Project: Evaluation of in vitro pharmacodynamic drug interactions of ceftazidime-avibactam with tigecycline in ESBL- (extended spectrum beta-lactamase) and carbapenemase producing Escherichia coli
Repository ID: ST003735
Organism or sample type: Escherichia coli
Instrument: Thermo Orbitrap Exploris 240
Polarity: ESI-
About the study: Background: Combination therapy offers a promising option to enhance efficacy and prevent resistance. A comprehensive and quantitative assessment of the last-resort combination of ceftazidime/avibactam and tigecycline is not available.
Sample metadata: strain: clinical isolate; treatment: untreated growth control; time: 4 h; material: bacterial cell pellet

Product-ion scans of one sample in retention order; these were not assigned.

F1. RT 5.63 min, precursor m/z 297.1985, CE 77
137.1048 100
80.0541 7
236.4781 5
153.2224 5
154.3071 5

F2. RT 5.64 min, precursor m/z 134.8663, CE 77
134.8657 100
73.0625 3
110.0126 3

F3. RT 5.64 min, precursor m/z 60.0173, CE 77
60.0173 100

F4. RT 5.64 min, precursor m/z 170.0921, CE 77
153.0657 100
170.0919 75
72.0091 42
109.0764 9

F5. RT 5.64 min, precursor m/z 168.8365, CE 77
168.8365 100
149.9470 7
41.5615 6
85.7843 6
55.4443 6
58.3405 6
51.2237 6
53.6974 6

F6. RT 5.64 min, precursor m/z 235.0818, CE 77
137.1048 100
59.0140 55
78.4340 7
112.3962 7
51.5904 7
111.1606 7
57.3155 6

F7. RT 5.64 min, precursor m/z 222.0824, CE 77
61.9885 100
123.9023 24
128.9786 5

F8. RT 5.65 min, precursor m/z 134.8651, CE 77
134.8657 100
130.5200 3
48.5576 2
63.5830 2
46.7468 2
54.0629 2
76.7887 2

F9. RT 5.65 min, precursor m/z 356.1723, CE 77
134.2734 100
89.2492 89
219.5137 87
82.7589 87
58.2823 87
179.0336 83
128.4983 81
206.1583 80
72.3358 79

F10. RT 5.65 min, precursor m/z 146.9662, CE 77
61.9885 100
45.9935 4

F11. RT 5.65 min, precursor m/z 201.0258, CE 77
59.0139 100
61.9887 7
157.0365 7
201.0268 4
53.9102 2

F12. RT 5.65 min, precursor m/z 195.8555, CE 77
61.9885 100
45.9937 3
195.8540 3
74.0355 2

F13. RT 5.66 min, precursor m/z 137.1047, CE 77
137.1048 100
136.8632 1
137.1326 1
137.0830 1
137.0771 1
137.1490 1
137.0689 1

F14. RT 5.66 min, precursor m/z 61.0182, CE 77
61.0182 100

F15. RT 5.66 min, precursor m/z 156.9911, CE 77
59.0139 100
112.9234 9

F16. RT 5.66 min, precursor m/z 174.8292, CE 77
174.8292 100
59.0142 14
81.0262 14
97.0043 12
138.9922 11

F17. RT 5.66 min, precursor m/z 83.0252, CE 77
83.0252 100
41.0146 33

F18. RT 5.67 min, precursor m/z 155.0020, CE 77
43.6434 100

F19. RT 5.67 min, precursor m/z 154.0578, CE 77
47.9995 100
61.2900 10
148.9893 10
58.6180 9
97.5166 9
56.5361 9
96.5805 9
103.3010 8

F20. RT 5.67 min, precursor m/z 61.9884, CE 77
61.9885 100
45.9935 7

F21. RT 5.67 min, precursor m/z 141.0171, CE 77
59.0140 100

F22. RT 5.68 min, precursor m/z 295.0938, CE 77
137.1047 100
295.0945 24
234.9960 17
59.0140 14
134.1062 10
225.2788 9
220.8439 9
111.0072 8

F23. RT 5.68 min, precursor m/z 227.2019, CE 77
3273.1550 100
3074.6013 97
3609.3833 97
2028.5532 94
1534.3308 94
2200.4155 86
403.3527 86
2227.0444 86
691.2064 85
2644.7314 82

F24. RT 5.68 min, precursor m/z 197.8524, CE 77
61.9885 100
45.9936 6
197.8528 3
139.0280 2

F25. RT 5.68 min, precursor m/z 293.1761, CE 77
221.1550 100
236.1057 76
220.1469 46
71.0142 8
236.1341 6
193.1598 5
192.1171 4
293.1769 4
50.9881 3

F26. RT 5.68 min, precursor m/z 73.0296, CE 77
73.0296 100
66.5695 4

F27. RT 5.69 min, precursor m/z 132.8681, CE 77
132.8681 100
53.9719 2
63.5200 2
131.2814 2
47.7925 2
41.8427 2

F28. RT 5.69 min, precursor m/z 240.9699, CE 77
59.0139 100
95.1172 9
111.8830 8
86.9382 7

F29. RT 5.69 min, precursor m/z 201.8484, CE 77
61.9884 100
59.0140 41
73.9243 8
55.8902 7
159.8015 7
60.0175 6

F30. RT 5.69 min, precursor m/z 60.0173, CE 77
60.0173 100

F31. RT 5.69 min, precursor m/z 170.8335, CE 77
170.8334 100
62.1774 6
77.6955 6
49.2791 6
136.8038 6
77.8767 5
55.1251 5

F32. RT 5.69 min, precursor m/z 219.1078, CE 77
137.1048 100
59.0140 5
124.8986 2

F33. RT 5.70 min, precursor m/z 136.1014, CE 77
136.1008 100
63.7670 2
113.4384 2
45.2051 2

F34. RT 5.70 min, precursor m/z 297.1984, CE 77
137.1047 100
70.9616 5
212.8398 5

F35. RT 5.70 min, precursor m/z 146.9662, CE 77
61.9885 100
45.9936 4

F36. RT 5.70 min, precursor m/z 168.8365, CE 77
168.8369 100
102.8855 10
127.7721 10
73.5609 8
124.3657 8
106.8635 8

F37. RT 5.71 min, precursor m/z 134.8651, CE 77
134.8656 100
115.5278 2
58.6532 2
100.5202 2

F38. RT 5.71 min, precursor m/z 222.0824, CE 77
61.9884 100
123.9024 32
112.8762 6
109.9065 5
150.1039 5

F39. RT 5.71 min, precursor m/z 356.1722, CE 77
61.9884 100
103.7573 86
67.2178 85
57.3156 77

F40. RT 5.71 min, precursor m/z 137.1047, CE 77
137.1048 100
136.8631 1
137.0775 1
137.1264 1
137.1494 1
137.0820 1
137.0689 1

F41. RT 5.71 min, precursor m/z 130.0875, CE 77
130.0876 100
61.9887 1

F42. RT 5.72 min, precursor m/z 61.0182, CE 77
61.0182 100

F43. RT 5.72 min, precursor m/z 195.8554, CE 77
61.9885 100
121.5367 2

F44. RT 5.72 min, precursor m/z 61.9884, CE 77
61.9885 100
45.9935 7

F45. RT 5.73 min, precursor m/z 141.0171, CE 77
59.0139 100

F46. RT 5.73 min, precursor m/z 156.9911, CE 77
59.0139 100
62.3284 6
48.6421 6
63.6751 5

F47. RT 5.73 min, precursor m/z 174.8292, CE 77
174.8289 100
77.4751 19
109.3533 17
125.7135 17
48.2762 16
161.6328 14

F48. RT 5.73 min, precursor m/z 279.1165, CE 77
137.1048 100
279.1188 16
59.0138 14
61.9883 13

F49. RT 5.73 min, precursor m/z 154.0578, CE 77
47.9995 100
43.3524 10
63.0604 9
49.7639 9
49.8204 8
46.2861 8
45.8075 8

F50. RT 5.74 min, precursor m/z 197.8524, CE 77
61.9885 100
45.9936 4
197.8525 3

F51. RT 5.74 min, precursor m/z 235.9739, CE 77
59.0139 100
59.1506 8
51.6639 8
216.6921 7
76.7037 7

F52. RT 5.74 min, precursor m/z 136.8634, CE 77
137.1048 100
136.8629 2
137.1264 1
137.0773 1
137.0686 1

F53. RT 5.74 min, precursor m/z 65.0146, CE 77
65.0146 100
52.0209 6

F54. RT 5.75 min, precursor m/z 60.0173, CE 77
60.0173 100

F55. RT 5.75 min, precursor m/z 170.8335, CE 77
170.8333 100
142.9773 6
138.0308 6
52.6979 6
125.7070 6
65.4253 6
45.3330 6

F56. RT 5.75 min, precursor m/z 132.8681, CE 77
132.8681 100
129.1920 2
79.5581 2
44.3662 2
130.6845 2
98.5829 2
42.2129 2
41.2074 2

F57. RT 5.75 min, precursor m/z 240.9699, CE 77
59.0139 100
172.8576 8
221.9316 7

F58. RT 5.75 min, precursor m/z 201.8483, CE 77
61.9885 100
59.0139 80
150.0372 11
60.0173 9

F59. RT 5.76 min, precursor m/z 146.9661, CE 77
61.9885 100
45.9935 3

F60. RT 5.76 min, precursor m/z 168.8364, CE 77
168.8364 100
139.9637 7
54.2227 7
63.1418 6
117.4885 6
84.2358 6
74.2840 6
112.1330 6
